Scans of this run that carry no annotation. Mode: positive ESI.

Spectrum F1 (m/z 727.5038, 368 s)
115.0632  796; 134.1080  694; 141.0928  999; 149.0193  711; 157.1026  694; 161.1523  711; 175.1190  880; 221.1281  762; 236.1219  847; 251.0175  813; 265.1714  931; 308.1777  779; 335.1293  898; 395.7272  915; 452.2426  830; 478.1904  711; 480.2294  711; 485.2978  745; 547.3298  813; 556.6462  728; 574.8956  880; 606.1662  711; 636.7925  830; 669.4455  779; 696.4487  864; 723.4564  779; 724.5109  796; 725.9388  965

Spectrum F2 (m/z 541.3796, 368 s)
102.0623  225; 111.0740  246; 116.0324  196; 150.0952  185; 155.0413  164; 162.0885  214; 175.1064  182; 201.1276  185; 221.1351  260; 223.2099  435; 226.9521  178; 231.1359  218; 235.1046  164; 272.1198  178; 288.1006  235; 294.2408  182; 313.2753  182; 323.7321  168; 371.2228  218; 464.2144  239; 476.3033  218; 497.8386  171; 511.3849  271; 530.3571  253; 531.8577  207; 538.8651  335; 539.3066  225; 539.3770  999

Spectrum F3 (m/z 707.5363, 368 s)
128.9563  256; 133.0820  196; 158.9641  183; 164.1067  248; 167.1059  183; 221.0896  209; 238.9378  188; 261.0488  192; 290.1425  324; 291.1932  183; 291.2344  183; 292.2368  183; 301.1361  201; 313.1380  188; 367.0623  218; 385.2460  183; 394.2992  239; 398.2532  188; 431.2571  269; 479.8631  226; 529.6293  213; 559.3872  222; 566.2052  201; 584.2629  209; 598.5508  196; 615.6852  188; 621.7994  213; 705.4741  999

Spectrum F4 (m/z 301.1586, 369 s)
45.9047  224; 48.9461  349; 118.0802  259; 121.1000  370; 127.0759  280; 147.1181  377; 162.9765  377; 163.1391  293; 165.9757  293; 176.0604  293; 201.1722  293; 212.2338  335; 217.0479  510; 225.1655  286; 243.2117  224; 245.0795  461; 257.2265  217; 257.8972  259; 258.2764  307; 261.0403  482; 263.1173  329; 279.0573  252; 280.0663  252; 285.2197  999; 286.2184  252

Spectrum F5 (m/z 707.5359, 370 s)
135.0546  144; 159.1222  172; 164.1015  195; 219.1200  199; 230.8484  159; 233.0643  138; 266.9796  153; 290.1526  135; 336.0403  159; 338.2329  135; 339.1046  138; 345.2382  141; 346.2707  168; 352.0836  135; 367.2529  135; 371.1843  144; 380.1764  153; 397.2828  144; 414.0763  144; 419.1013  138; 459.3128  144; 553.2186  138; 571.2409  132; 633.3465  181; 640.3934  165; 674.4284  141; 695.0100  135; 705.4698  999

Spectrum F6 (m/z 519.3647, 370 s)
133.0820  219; 155.1006  91; 188.0904  104; 199.1235  73; 208.0474  73; 210.1109  110; 221.1431  81; 251.1373  73; 276.1134  77; 291.1992  182; 331.2017  78; 335.1397  91; 358.1710  75; 360.2834  88; 390.2581  203; 391.2601  75; 413.2869  108; 417.2428  137; 453.8056  78; 485.2959  81; 489.2472  96; 503.2932  81; 508.2751  83; 509.8153  73; 516.8137  73; 517.3691  999; 517.7885  75; 517.8611  80

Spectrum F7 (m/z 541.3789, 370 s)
133.0825  416; 169.1937  495; 178.1167  407; 199.1353  513; 240.1452  442; 254.1394  478; 263.1528  513; 270.0780  416; 291.1964  424; 299.1327  459; 328.3247  451; 351.0089  424; 360.0530  433; 366.2809  451; 367.7412  451; 373.2693  424; 402.1470  468; 415.2192  468; 447.7334  521; 450.1793  495; 450.2826  592; 454.1788  478; 529.2993  486; 530.8457  707; 531.3555  495; 538.8643  973; 539.2962  548; 539.3714  999

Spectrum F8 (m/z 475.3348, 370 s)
109.0985  100; 136.0742  106; 141.0053  106; 146.1059  122; 155.0983  111; 199.1260  135; 209.0822  129; 211.1334  117; 230.0719  104; 235.0587  104; 236.1432  102; 243.1556  113; 277.1761  100; 291.1964  168; 293.1832  104; 301.2223  111; 318.0454  102; 323.2094  115; 351.1767  102; 357.6664  106; 371.2188  100; 395.7309  140; 397.0984  153; 430.1004  124; 439.7549  113; 465.3121  113; 472.2721  106; 473.3418  999

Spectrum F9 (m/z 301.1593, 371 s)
97.0619  393; 134.1078  467; 144.9917  352; 145.1019  401; 149.0945  401; 157.1024  450; 161.9970  344; 162.9700  573; 165.1637  368; 166.0320  475; 189.1618  344; 201.8813  426; 207.1665  368; 212.9736  352; 217.0472  450; 221.9603  328; 228.1948  328; 229.1609  467; 242.1045  409; 243.1306  418; 245.0753  508; 245.0990  311; 253.0711  336; 261.0394  999; 267.0608  336; 282.1584  401; 285.2180  590; 299.3234  360

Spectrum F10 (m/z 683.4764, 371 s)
177.1116  342; 221.1379  570; 294.1483  342; 321.0658  349; 323.2342  389; 359.3167  329; 397.0902  456; 401.2266  422; 416.2050  409; 418.2537  999; 419.2589  530; 432.6548  376; 444.8445  342; 478.6991  356; 487.0394  329; 523.2662  376; 559.3211  402; 560.3331  483; 583.5745  342; 593.3271  557; 597.3288  456; 598.3332  335; 603.3004  389; 621.2300  503; 623.2359  671; 639.2498  456; 651.3967  684; 659.4094  356

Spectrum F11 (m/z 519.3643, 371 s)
119.0513  68; 122.0623  97; 154.1181  70; 177.1124  92; 241.1763  70; 243.1523  79; 254.1360  68; 276.1661  86; 279.1310  82; 340.1534  74; 340.1901  86; 364.7091  80; 390.2558  117; 391.2181  85; 395.2201  71; 396.1346  71; 417.7290  74; 426.1302  74; 455.1503  74; 481.2412  80; 501.9542  80; 505.9441  83; 508.3397  127; 508.8447  138; 510.0172  115; 516.3338  106; 517.2581  70; 517.3698  999

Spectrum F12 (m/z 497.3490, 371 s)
141.0076  322; 141.1660  342; 175.0962  342; 188.0984  389; 199.1194  342; 213.0840  315; 242.2748  329; 244.1030  342; 247.1630  335; 302.1382  362; 320.1891  362; 331.1978  349; 343.0300  329; 345.2149  731; 358.6643  315; 383.3209  443; 384.3281  335; 395.2359  322; 406.2529  456; 430.7732  382; 431.1244  342; 431.2667  476; 462.3075  322; 474.2634  423; 486.3329  382; 494.3051  396; 494.5660  376; 495.3784  999

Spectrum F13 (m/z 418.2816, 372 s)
133.0841  216; 133.1048  249; 166.0911  207; 176.0708  186; 183.1215  245; 196.0950  191; 207.0551  224; 225.0847  191; 229.1218  220; 263.1042  216; 272.1609  999; 273.1561  186; 276.2257  249; 309.2031  265; 313.1657  186; 319.2033  257; 325.2770  240; 329.6855  261; 332.7063  224; 342.2158  195; 343.9891  199; 357.1845  224; 394.2236  203; 395.2366  224; 398.2210  199; 403.1092  195; 410.2535  203; 415.2638  216

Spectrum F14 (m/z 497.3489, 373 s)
105.0701  194; 121.0991  186; 146.0940  220; 161.1396  228; 210.1182  228; 210.9976  190; 219.1378  224; 220.9890  217; 224.1602  194; 232.1267  403; 236.1464  190; 243.1495  197; 254.1459  205; 261.0488  201; 263.1723  194; 265.1714  236; 280.2097  213; 345.2154  543; 377.2262  201; 395.2245  467; 395.7242  384; 418.2951  197; 486.3246  331; 486.8220  357; 487.3495  217; 494.8430  323; 495.0226  217; 495.3771  999

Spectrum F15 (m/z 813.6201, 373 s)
119.0989  124; 180.1029  144; 229.1341  132; 272.1562  135; 276.2293  124; 288.9220  121; 301.0774  127; 331.1402  132; 332.3546  119; 335.1253  127; 356.1437  152; 393.2802  155; 414.2344  119; 417.6807  138; 418.2561  999; 419.1341  149; 419.2509  243; 429.2136  155; 458.1578  119; 496.3342  127; 529.3133  179; 605.2649  127; 664.7515  130; 679.1197  121; 679.2650  124; 768.1851  130; 808.3539  124; 811.5065  182

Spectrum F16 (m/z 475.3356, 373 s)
119.0924  74; 133.0854  74; 177.1058  70; 210.1125  70; 218.0990  66; 241.2097  68; 254.1395  67; 263.1594  66; 265.1569  70; 269.9735  64; 273.1483  76; 288.1918  86; 323.2202  91; 323.6605  68; 373.7106  100; 394.2833  64; 420.2431  79; 433.2102  70; 435.2050  63; 438.2956  68; 441.2631  66; 443.1800  66; 464.3135  132; 472.3009  166; 472.8022  141; 472.8332  97; 473.3434  999; 473.4110  107

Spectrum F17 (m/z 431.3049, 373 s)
100.0395  98; 114.0883  109; 126.0532  126; 133.0406  118; 142.0836  255; 144.0648  103; 174.9531  128; 177.1158  116; 183.1483  175; 196.1316  188; 208.1311  98; 211.0612  101; 212.1498  111; 222.1844  182; 250.1791  742; 285.1188  116; 289.0792  109; 294.0701  120; 296.1968  120; 321.0982  109; 324.2242  284; 325.2307  105; 364.2627  160; 373.8773  118; 410.2607  113; 413.2032  122; 429.3150  999; 429.7663  113

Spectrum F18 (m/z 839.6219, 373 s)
177.1052  574; 182.0634  425; 192.1492  447; 192.9640  521; 213.1569  468; 234.1808  489; 236.1403  436; 256.1257  617; 257.1276  457; 262.2110  542; 277.1762  447; 297.2219  425; 308.0938  478; 317.1340  574; 329.0574  521; 341.1861  457; 360.1783  425; 368.3103  510; 397.2371  574; 432.2414  457; 460.3032  457; 500.2993  563; 509.2899  468; 518.2175  489; 538.3863  670; 558.1592  478; 796.8569  457; 837.5553  999

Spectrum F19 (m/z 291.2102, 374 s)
100.0735  477; 122.1110  486; 142.1233  747; 147.1175  459; 148.1244  513; 155.1109  486; 160.1300  999; 180.9964  504; 189.1705  459; 191.0145  459; 202.1552  486; 205.0615  459; 218.9466  486; 222.8959  558; 227.2034  621; 229.1676  504; 235.1293  783; 243.1530  468; 267.2469  486; 268.1577  504; 273.2112  531; 274.2213  693; 277.2156  477; 279.2310  999; 287.0782  459; 287.3131  477; 289.1367  576; 289.2304  666

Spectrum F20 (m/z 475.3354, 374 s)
105.0335  89; 133.0843  132; 144.0732  153; 177.1134  252; 188.0989  91; 194.0107  77; 199.0890  77; 221.1311  84; 257.1280  87; 265.0292  86; 281.2005  94; 287.1529  86; 321.1787  91; 323.2350  151; 326.1292  84; 373.2088  144; 399.2553  86; 416.3685  79; 417.1649  82; 438.2988  79; 462.2574  98; 464.3095  190; 464.3437  82; 464.8089  161; 466.2241  118; 472.2944  128; 472.8201  183; 473.3415  999

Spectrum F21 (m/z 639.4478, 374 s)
114.0940  371; 148.9370  416; 156.0717  454; 208.1052  401; 221.1267  363; 229.0952  371; 240.0933  696; 267.1355  394; 301.1296  484; 301.1780  492; 310.2325  378; 333.2133  439; 355.1758  394; 374.7236  431; 386.1456  378; 411.2025  363; 441.4603  371; 477.2297  394; 553.2986  999; 575.4049  378; 607.3888  659; 607.9105  659; 608.3791  371; 623.2784  590; 636.4052  447; 636.4468  560; 637.2556  560; 637.4085  416

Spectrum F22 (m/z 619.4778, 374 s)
163.1140  78; 166.0886  78; 177.1166  183; 235.1276  92; 276.1536  123; 298.1564  92; 301.2160  84; 302.1349  76; 307.1762  72; 309.2006  165; 323.1813  78; 335.1259  380; 336.1237  91; 337.1327  75; 353.2579  75; 359.1554  95; 420.2152  86; 426.7379  73; 449.2727  81; 483.2968  94; 518.3089  80; 526.3829  88; 547.9750  94; 585.3804  123; 586.3728  81; 616.3727  80; 617.3401  107; 617.4264  999

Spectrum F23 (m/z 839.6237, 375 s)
77.8859  636; 116.0669  636; 131.0852  712; 164.1018  742; 188.1262  999; 211.1396  681; 270.0491  666; 302.1355  666; 345.1654  681; 359.1894  712; 373.1739  757; 404.7503  787; 425.1295  651; 427.7558  666; 431.2950  681; 473.2163  666; 504.1652  696; 511.1023  712; 562.7965  818; 563.1885  712; 592.2222  863; 772.3954  651; 773.4164  666; 802.7682  863; 810.9035  726; 812.2530  923; 819.4557  696; 826.3585  651

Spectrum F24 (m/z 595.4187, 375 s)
133.0804  444; 144.0804  188; 146.0244  206; 161.1196  195; 177.1111  310; 227.2343  206; 230.1539  198; 235.1254  306; 236.1467  335; 257.1384  188; 265.1630  177; 271.2672  180; 275.1128  191; 276.1635  198; 286.3032  188; 309.2007  999; 316.2879  195; 415.2558  718; 416.2586  198; 439.7516  188; 442.0166  188; 457.2643  198; 469.1854  216; 509.2663  469; 540.2867  180; 563.8529  267; 593.3570  310; 593.8588  209

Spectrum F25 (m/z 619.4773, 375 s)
134.0896  72; 177.1141  56; 255.1432  50; 260.1236  55; 288.9086  52; 301.1399  122; 302.1471  73; 309.2479  51; 310.1060  59; 333.2007  56; 337.2347  85; 339.2600  56; 343.2001  51; 354.2046  51; 366.1098  58; 436.1856  76; 454.2809  52; 462.6549  51; 492.2943  50; 494.3809  55; 503.2043  52; 573.3220  56; 580.3728  57; 585.3727  70; 593.3619  51; 604.3987  51; 616.4915  51; 617.4240  999

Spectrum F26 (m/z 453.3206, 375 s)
139.0788  311; 143.0905  350; 149.1287  765; 168.1057  331; 177.1079  305; 188.0987  344; 199.1257  337; 233.1904  856; 240.1084  318; 244.1562  357; 277.1928  337; 279.1081  389; 287.1758  422; 313.1240  337; 351.1976  525; 353.2052  305; 362.2182  370; 373.0005  337; 397.2041  318; 413.2953  383; 416.2798  357; 417.7500  318; 434.1646  311; 442.2977  681; 442.8027  448; 450.2824  331; 450.7927  999; 451.7797  668

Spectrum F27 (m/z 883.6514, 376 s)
151.0281  125; 151.0722  112; 171.1229  112; 259.1454  112; 317.2510  115; 332.3293  105; 337.1104  112; 347.2531  115; 366.9519  107; 381.2407  122; 388.8446  110; 403.2128  107; 419.2583  152; 426.7351  122; 452.2470  187; 456.2913  152; 523.0952  105; 523.2227  107; 640.7515  127; 656.5309  122; 732.7475  105; 751.5150  115; 837.5237  115; 843.4548  105; 879.6547  142; 880.5328  999; 880.6559  122; 881.5306  789

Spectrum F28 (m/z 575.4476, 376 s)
104.0606  50; 153.0282  57; 177.1105  76; 186.1412  57; 209.1111  85; 210.1146  105; 233.1283  51; 241.1272  51; 254.1415  79; 279.1214  51; 279.1617  50; 291.2303  67; 295.2260  52; 297.1637  45; 297.2422  45; 301.1396  999; 302.1381  59; 343.6944  46; 367.7644  50; 419.2279  68; 439.1711  51; 458.6864  48; 474.3002  63; 477.6727  46; 483.2781  59; 548.5150  48; 551.7641  49; 573.3923  519

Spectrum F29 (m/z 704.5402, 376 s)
165.0898  341; 177.1095  416; 222.1801  294; 250.1813  375; 252.1573  393; 272.1559  450; 276.2327  283; 293.0233  300; 363.2642  554; 364.2879  329; 377.2949  300; 392.2035  358; 418.2528  999; 419.2479  427; 420.2540  289; 425.2866  289; 492.2458  318; 504.3076  289; 549.2331  306; 614.6931  300; 639.4200  578; 640.4158  416; 686.4844  421; 692.5099  289; 701.3022  370; 701.5181  306; 702.4189  399; 702.5385  578

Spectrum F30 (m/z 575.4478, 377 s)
247.1996  43; 301.1394  999; 302.1401  72; 541.8577  50; 573.3941  438

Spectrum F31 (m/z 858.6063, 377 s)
222.1832  170; 250.1797  999; 251.1814  161; 363.2622  790; 364.2647  152; 460.3170  81; 478.3251  186; 479.3315  80; 573.3998  115; 574.4034  52; 591.4079  82; 592.4175  78; 704.4943  267; 705.4957  161

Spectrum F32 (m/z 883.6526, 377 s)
106.0743  91; 132.0966  110; 137.0560  104; 291.1459  89; 301.1517  93; 350.9871  104; 392.1447  116; 398.1862  96; 404.2498  89; 405.2228  106; 418.2623  129; 500.3246  98; 564.2706  96; 567.2767  96; 621.2195  102; 624.3090  93; 641.8509  100; 668.9257  93; 800.9195  118; 817.7188  100; 823.0546  96; 828.2360  114; 836.5068  141; 838.5034  133; 862.5130  226; 880.5305  999; 881.3218  93; 881.5350  382

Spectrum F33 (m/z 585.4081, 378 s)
105.0110  226; 144.0792  262; 235.1293  235; 243.1498  253; 254.1462  239; 261.8247  239; 276.1469  221; 291.1851  368; 301.1358  911; 302.1493  221; 303.1396  230; 309.2393  364; 313.2062  230; 323.2814  212; 421.2480  262; 447.1657  230; 450.7715  249; 519.3288  318; 521.6445  212; 530.6794  276; 541.3431  226; 542.7274  244; 568.3785  221; 582.8969  999; 583.2297  230; 583.3425  272; 583.3926  405; 583.8837  400

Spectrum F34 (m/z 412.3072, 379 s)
161.1198  179; 170.0574  309; 185.0802  463; 198.0917  284; 199.0892  333; 217.0631  182; 232.1512  193; 243.1501  196; 254.1574  203; 268.2616  291; 281.0973  200; 297.2069  960; 298.2030  326; 301.1428  347; 301.2162  214; 312.1906  396; 314.2095  203; 326.2100  245; 337.2344  326; 338.2093  343; 339.2071  200; 371.1574  224; 394.2731  329; 409.2656  999; 409.4410  210; 409.7675  880; 410.2710  606; 410.7706  280

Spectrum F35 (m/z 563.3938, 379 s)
102.0665  322; 133.0814  480; 151.0969  300; 177.1108  486; 265.1727  306; 313.0999  278; 323.7221  278; 334.7617  306; 337.2353  284; 345.2502  284; 371.2294  268; 430.9192  300; 449.1880  311; 472.2743  284; 477.2264  551; 482.3962  300; 497.8162  273; 531.2210  377; 536.2266  415; 537.2512  284; 550.2192  999; 551.2200  470; 552.8575  366; 560.3370  562; 560.8812  573; 561.2456  344; 561.3894  814; 561.8884  344

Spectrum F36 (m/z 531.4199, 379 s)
121.0609  52; 144.0757  56; 145.0856  52; 165.0936  56; 177.1161  57; 188.1017  62; 232.1239  56; 233.0618  53; 253.1479  52; 257.1377  58; 260.1401  50; 305.1565  53; 364.7104  63; 371.7031  62; 377.2495  65; 403.2326  76; 425.2964  57; 427.2047  52; 439.2456  55; 459.3055  53; 497.3151  108; 497.8274  87; 505.3113  57; 505.8249  54; 519.0572  52; 528.7010  60; 529.3115  69; 529.3704  999

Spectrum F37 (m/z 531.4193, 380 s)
133.0845  74; 144.0757  48; 177.1128  86; 188.1020  56; 210.1128  73; 232.1277  51; 254.1360  57; 291.2321  76; 301.2203  42; 333.1826  62; 403.2322  48; 439.2509  87; 497.3148  124; 497.8204  46; 498.3257  42; 511.4074  61; 529.3704  999

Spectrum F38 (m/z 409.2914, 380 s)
51.0132  196; 133.0851  187; 134.0921  234; 146.0919  246; 155.1011  327; 165.8300  217; 183.0803  246; 185.0747  327; 185.0921  196; 186.9189  191; 188.1022  242; 195.1714  200; 198.0859  485; 241.1369  221; 254.1507  306; 297.2065  191; 318.1997  191; 326.2130  221; 338.2082  999; 341.0214  196; 353.0786  212; 367.1165  191; 369.1863  200; 394.2744  310; 398.7663  196; 406.2535  217; 406.7555  378; 407.2609  416

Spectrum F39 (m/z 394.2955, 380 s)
110.9799  200; 155.1036  240; 166.0863  270; 177.1109  230; 189.8830  220; 195.1167  530; 203.0515  240; 222.1805  200; 229.1586  260; 230.1117  220; 243.1469  225; 248.1003  260; 250.1754  355; 260.1754  220; 263.1316  290; 269.0755  290; 303.2320  280; 311.1940  225; 314.2702  310; 319.2248  914; 332.1123  210; 351.1440  220; 373.2933  340; 375.3033  260; 377.3226  225; 386.1810  400; 389.2299  205; 392.1944  999

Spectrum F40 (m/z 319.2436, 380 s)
95.1015  468; 105.0682  510; 108.0907  520; 134.9740  395; 135.0804  416; 147.0798  437; 193.1552  375; 195.0908  416; 199.1762  364; 207.1761  468; 213.2126  406; 233.0715  531; 240.9903  500; 276.3192  458; 277.1635  375; 280.2369  500; 289.1256  541; 296.1632  520; 317.1382  437; 317.2013  999

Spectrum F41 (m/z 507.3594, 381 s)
109.1029  442; 133.0822  999; 148.1196  347; 177.1135  700; 188.1106  415; 210.1191  550; 211.0876  333; 222.1490  530; 229.2310  340; 232.1239  462; 275.1162  347; 323.8402  381; 327.2003  842; 329.2169  381; 337.0634  360; 349.2148  367; 381.2046  476; 393.7468  347; 417.8158  353; 421.2156  347; 443.2731  381; 443.7803  387; 475.3038  659; 475.8137  611; 476.7388  360; 480.7932  340; 483.2840  333; 505.3085  415

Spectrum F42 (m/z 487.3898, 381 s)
111.1162  97; 144.0829  103; 144.1020  97; 165.0926  97; 166.0889  282; 187.1503  132; 216.1257  103; 221.1256  130; 233.0679  130; 252.9326  106; 277.1171  101; 279.1418  117; 279.1984  103; 297.1608  112; 301.2196  130; 301.7207  117; 324.2153  101; 359.2111  180; 393.7508  101; 395.7359  103; 415.2527  167; 453.2922  231; 453.7970  238; 457.2858  103; 461.2872  125; 484.3202  110; 485.3444  999; 485.7920  114

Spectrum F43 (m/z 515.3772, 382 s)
155.0993  75; 166.0908  46; 276.1918  141; 323.7328  47; 335.1915  46; 388.2457  999; 389.2468  326; 390.2557  55; 401.2717  45; 508.3495  49

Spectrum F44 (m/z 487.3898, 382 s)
127.1098  65; 131.0830  64; 177.1063  60; 188.0990  61; 213.1214  61; 221.1344  64; 222.1419  129; 225.0913  64; 232.1208  70; 233.0727  61; 236.1451  70; 254.1400  70; 262.1567  88; 275.1624  60; 277.1104  62; 278.0256  64; 323.2336  88; 359.2041  84; 373.8473  61; 376.6656  74; 383.1635  107; 383.1908  60; 396.7184  74; 438.1797  64; 452.2676  93; 461.2654  77; 462.7755  60; 485.3412  999

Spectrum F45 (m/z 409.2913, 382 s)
125.0560  109; 133.0843  89; 177.1101  98; 194.0219  82; 198.0884  84; 212.0603  94; 220.0997  84; 221.1378  101; 235.0318  91; 239.1401  82; 240.1396  98; 269.1571  82; 271.2608  98; 279.2350  94; 280.0737  82; 291.9720  85; 297.2038  166; 308.1748  85; 318.1971  87; 318.6925  91; 333.1927  109; 335.2607  89; 338.2068  999; 394.2703  189; 398.2659  103; 406.2577  94; 406.7490  157; 407.2692  148

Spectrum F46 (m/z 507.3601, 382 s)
111.1162  262; 133.0853  716; 144.0762  253; 166.0889  999; 171.0581  275; 177.1094  305; 188.1021  419; 190.0476  240; 199.0976  393; 199.1288  301; 210.1181  257; 214.1150  227; 221.1384  253; 227.2344  275; 301.2216  397; 327.1980  436; 347.7286  406; 381.1803  449; 417.2477  275; 417.7450  244; 424.1413  227; 433.2578  222; 439.1510  270; 475.3048  550; 483.7722  222; 483.8140  222; 505.3093  340; 505.7900  222

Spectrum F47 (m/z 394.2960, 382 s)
137.9382  317; 149.0221  229; 177.0579  278; 177.1638  246; 178.1161  229; 199.1481  219; 207.0959  300; 235.0715  355; 239.0891  246; 257.1054  246; 271.1577  300; 281.1372  229; 296.1872  240; 303.2264  224; 305.2611  300; 307.1638  268; 319.2246  999; 330.2386  229; 331.8910  219; 345.2131  251; 351.3417  229; 363.0891  240; 364.1745  289; 375.7160  278; 391.7195  273; 392.1529  393; 392.1892  229; 392.2446  360

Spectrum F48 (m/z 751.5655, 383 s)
155.0663  452; 161.0969  391; 252.2682  469; 360.2855  408; 391.2271  452; 394.1535  434; 436.2875  617; 515.3484  660; 522.3276  382; 542.1296  434; 576.6109  408; 578.3136  391; 578.4093  382; 586.2572  382; 655.2593  512; 657.2501  391; 689.2359  426; 693.7264  408; 704.5885  452; 706.2378  391; 717.3835  391; 729.3044  521; 730.2976  608; 730.5483  408; 747.3063  999; 747.5573  469; 748.3077  686; 749.3171  565

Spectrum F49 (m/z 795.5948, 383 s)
185.0947  165; 226.9551  161; 276.1173  165; 295.2184  145; 299.8566  185; 329.0398  145; 385.0904  135; 388.2435  198; 389.2494  148; 416.0478  138; 429.1607  138; 437.1802  142; 440.2234  145; 444.2834  148; 467.7079  145; 479.2101  145; 489.3142  145; 491.3592  142; 515.3432  999; 516.3442  254; 542.3336  161; 553.2010  142; 589.3455  204; 641.1907  135; 704.1871  158; 776.5774  142; 783.3309  228; 791.5746  185

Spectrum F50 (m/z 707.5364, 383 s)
185.0893  333; 206.8524  326; 217.1043  451; 241.0688  348; 259.1201  385; 286.0507  303; 296.1905  407; 338.2190  999; 355.1421  333; 363.1875  326; 364.1858  348; 397.2892  333; 422.1595  303; 427.2168  370; 444.1995  333; 472.1432  370; 505.2026  311; 532.9332  370; 541.3467  303; 555.1360  422; 573.1113  400; 573.3608  303; 635.8145  333; 673.9312  326; 704.4332  333; 705.3759  377; 705.4734  947; 705.5629  429

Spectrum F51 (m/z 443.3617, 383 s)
49.0368  127; 120.0764  121; 152.9053  121; 155.0986  151; 166.0888  294; 181.0580  124; 188.1025  124; 210.1084  129; 247.1981  248; 265.1492  121; 269.0329  135; 274.1204  127; 275.0435  121; 281.1071  171; 315.1767  168; 318.1951  157; 336.2088  149; 351.1886  146; 374.2090  138; 385.1763  138; 389.2612  124; 409.2570  239; 409.2877  149; 409.7598  135; 418.2459  132; 419.2260  171; 441.3169  999; 441.3685  135

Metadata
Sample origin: Cyanobacteria
Mass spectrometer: maXis
Preparation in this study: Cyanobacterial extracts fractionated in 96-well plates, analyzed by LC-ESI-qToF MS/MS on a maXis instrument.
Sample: method: LC-ESI-qToF MS/MS, maXis
Study: Cyanobacteria
MassIVE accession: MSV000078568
